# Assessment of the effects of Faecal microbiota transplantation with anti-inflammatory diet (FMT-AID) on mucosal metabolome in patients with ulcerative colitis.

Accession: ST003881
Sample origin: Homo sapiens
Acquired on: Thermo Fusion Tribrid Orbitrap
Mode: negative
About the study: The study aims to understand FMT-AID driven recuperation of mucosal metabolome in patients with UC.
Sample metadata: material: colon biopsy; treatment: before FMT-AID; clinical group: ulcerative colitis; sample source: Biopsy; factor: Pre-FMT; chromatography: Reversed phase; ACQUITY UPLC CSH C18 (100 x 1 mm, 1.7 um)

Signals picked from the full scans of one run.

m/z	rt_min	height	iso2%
118.0508	4.93	6.1e3	-
161.8940	4.93	5.7e3	-
91.0017	4.96	3.5e4	-
353.8962	4.96	2.7e4	-
438.0747	4.96	2.5e4	-
773.3808	4.96	1.8e4	-
473.2369	4.96	1.4e4	-
141.0556	4.96	1.2e4	-
219.0776	4.96	1.1e4	-
202.0722	4.96	8.3e3	-
356.8308	4.96	8.2e3	-
229.0120	4.96	7.0e3	-
457.5857	4.99	2.6e4	-
275.0887	4.99	2.4e4	-
214.0487	4.99	1.5e4	-
392.1578	4.99	1.1e4	-
207.0682	4.99	7.6e3	-
112.0038	4.99	7.2e3	-
650.0524	4.99	7.0e3	-
309.8566	4.99	6.0e3	-
172.9579	4.99	5.8e3	-
387.2252	5.02	2.5e4	-
154.9746	5.02	1.5e4	-
162.9337	5.02	1.2e4	-
314.1723	5.02	9.5e3	-
403.8787	5.02	7.7e3	-
201.0769	5.02	5.8e3	-
130.9288	5.02	5.7e3	-
112.9990	5.05	2.4e4	-
359.8712	5.05	1.0e4	-
501.2319	5.05	1.0e4	-
231.8714	5.05	7.3e3	-
162.9823	5.05	7.2e3	-
159.9792	5.05	5.7e3	-
335.8911	5.08	6.3e4	-
779.3589	5.08	2.6e4	-
161.0818	5.08	2.0e4	-
128.9594	5.08	1.9e4	-
304.5262	5.08	1.3e4	-
160.9391	5.08	1.3e4	-
550.0916	5.08	1.2e4	-
422.1685	5.08	1.2e4	-
657.3220	5.08	1.1e4	-
325.9012	5.08	7.8e3	-
155.0712	5.08	7.0e3	-
138.9800	5.08	6.4e3	-
576.8641	5.08	6.1e3	-
160.0662	5.08	5.9e3	-
316.8877	5.08	5.5e3	-
154.0509	5.11	2.5e4	-
288.1567	5.11	1.9e4	-
89.0151	5.11	1.3e4	-
232.0286	5.11	1.3e4	-
148.9389	5.11	9.8e3	-
240.9030	5.11	9.2e3	-
326.9037	5.11	8.2e3	-
171.9469	5.11	6.9e3	-
174.9309	5.11	6.2e3	-
421.1732	5.11	5.9e3	-
483.2191	5.14	1.9e4	-
318.1131	5.14	1.1e4	-
116.9308	5.14	9.5e3	-
438.5763	5.14	8.0e3	-
390.8745	5.14	7.3e3	-
588.1101	5.17	7.8e4	-
123.0086	5.17	3.6e4	-
251.1039	5.17	2.7e4	-
346.1622	5.17	2.0e4	-
286.9699	5.17	9.8e3	-
357.8732	5.17	6.6e3	-
176.0386	5.20	6.1e4	-
118.9267	5.20	3.7e4	-
157.0505	5.20	2.9e4	-
189.0768	5.20	2.4e4	-
508.8766	5.20	1.2e4	-
225.0170	5.20	7.3e3	-
166.0590	5.20	6.3e3	-
628.0703	5.23	5.0e4	-
335.1363	5.23	1.5e4	-
373.1731	5.23	1.4e4	-
90.9957	5.23	9.8e3	-
443.8656	5.23	7.9e3	-
649.0820	5.23	7.0e3	-
150.0262	5.23	6.8e3	-
315.1677	5.23	6.5e3	-
385.8678	5.23	5.5e3	-
179.0713	5.23	5.4e3	-
364.1533	5.26	4.7e4	-
482.2163	5.26	4.7e4	-
185.0431	5.26	4.1e4	-
450.0883	5.26	2.3e4	-
668.0961	5.26	1.6e4	-
202.0333	5.26	1.3e4	-
462.0671	5.26	1.1e4	-
139.0035	5.26	8.3e3	-
324.8825	5.26	7.1e3	-
332.1290	5.26	7.0e3	-
306.9192	5.26	6.9e3	-
330.8995	5.26	6.5e3	-
309.8566	5.26	6.5e3	-
103.9201	5.26	6.2e3	-
221.0932	5.29	3.5e4	-
251.1137	5.29	2.3e4	-
316.1516	5.29	1.7e4	-
175.0612	5.29	1.5e4	-
245.1144	5.29	1.2e4	-
458.2262	5.29	9.1e3	-
113.0606	5.29	7.2e3	-
91.0133	5.31	4.5e4	-
204.0700	5.31	4.0e4	-
229.0031	5.31	2.0e4	-
264.0127	5.31	1.2e4	-
201.0769	5.31	7.8e3	-
457.0471	5.31	7.4e3	-
199.0013	5.31	6.9e3	-
201.1133	5.31	5.9e3	-
144.0665	5.34	7.7e4	-
167.0325	5.34	5.0e4	-
213.0381	5.34	2.9e4	-
612.3478	5.34	2.6e4	-
235.0201	5.34	2.4e4	-
83.0501	5.34	1.7e4	-
589.1139	5.34	1.6e4	-
101.0606	5.34	1.6e4	-
197.0431	5.34	1.5e4	-
348.0052	5.37	3.1e4	-
112.9989	5.37	2.3e4	-
298.1411	5.37	2.0e4	-
259.0138	5.37	1.9e4	-
261.0414	5.37	1.6e4	-
343.1989	5.37	1.2e4	-
173.5396	5.37	1.2e4	-
228.9811	5.37	1.1e4	-
379.1757	5.37	9.6e3	-
235.1089	5.37	8.4e3	-
389.2044	5.37	7.6e3	-
115.0206	5.37	7.6e3	-
121.9439	5.37	6.7e3	-
339.0576	5.40	1.1e5	-
333.0407	5.40	9.9e4	-
401.0282	5.40	3.8e4	-
394.0107	5.40	3.2e4	-
393.1782	5.40	3.2e4	-
407.0451	5.40	2.8e4	-
443.9933	5.40	2.0e4	-
469.0155	5.40	1.9e4	-
407.1937	5.40	1.5e4	-
387.1888	5.40	1.1e4	-
572.2688	5.40	1.0e4	-
137.0355	5.40	7.2e3	-
344.0404	5.40	6.8e3	-
667.0926	5.43	6.4e4	-
583.3604	5.43	4.9e4	-
324.0373	5.43	1.0e4	-
111.0450	5.43	7.3e3	-
137.9910	5.43	6.3e3	-
612.1214	5.43	6.1e3	-
142.0661	5.46	8.1e4	-
277.0654	5.46	8.1e4	-
464.2153	5.46	6.6e4	-
497.1893	5.46	3.2e4	-
303.1716	5.46	2.5e4	-
297.1557	5.46	2.0e4	-
485.5634	5.46	9.5e3	-
227.1402	5.49	5.0e4	-
112.9990	5.49	2.3e4	-
275.8799	5.49	2.3e4	-
513.3409	5.49	1.2e4	-
345.0528	5.49	1.1e4	-
629.0740	5.49	1.1e4	-
259.0760	5.49	1.0e4	-
272.1618	5.49	1.0e4	-
154.9961	5.49	8.1e3	-
416.2152	5.49	7.8e3	-
468.3193	5.49	7.7e3	-
327.8594	5.49	7.5e3	-
325.5373	5.49	6.8e3	-
400.1979	5.52	1.0e5	-
240.9942	5.52	7.2e4	-
541.2995	5.52	4.8e4	-
91.0133	5.52	3.8e4	-
732.2886	5.52	3.0e4	-
227.1038	5.52	2.6e4	-
393.1418	5.52	2.5e4	-
257.9844	5.52	2.1e4	-
689.0745	5.52	1.3e4	-
399.2364	5.52	1.2e4	-
328.1879	5.52	1.1e4	-
174.9605	5.52	7.6e3	-
187.9418	5.52	6.9e3	-
219.0511	5.55	5.1e4	-
295.1400	5.55	4.1e4	-
127.0399	5.55	2.8e4	-
302.1359	5.55	2.2e4	-
219.0875	5.55	1.8e4	-
544.2265	5.55	1.8e4	-
699.3802	5.55	1.7e4	-
125.0243	5.55	1.5e4	-
508.1180	5.55	1.4e4	-
162.0196	5.55	5.9e3	-
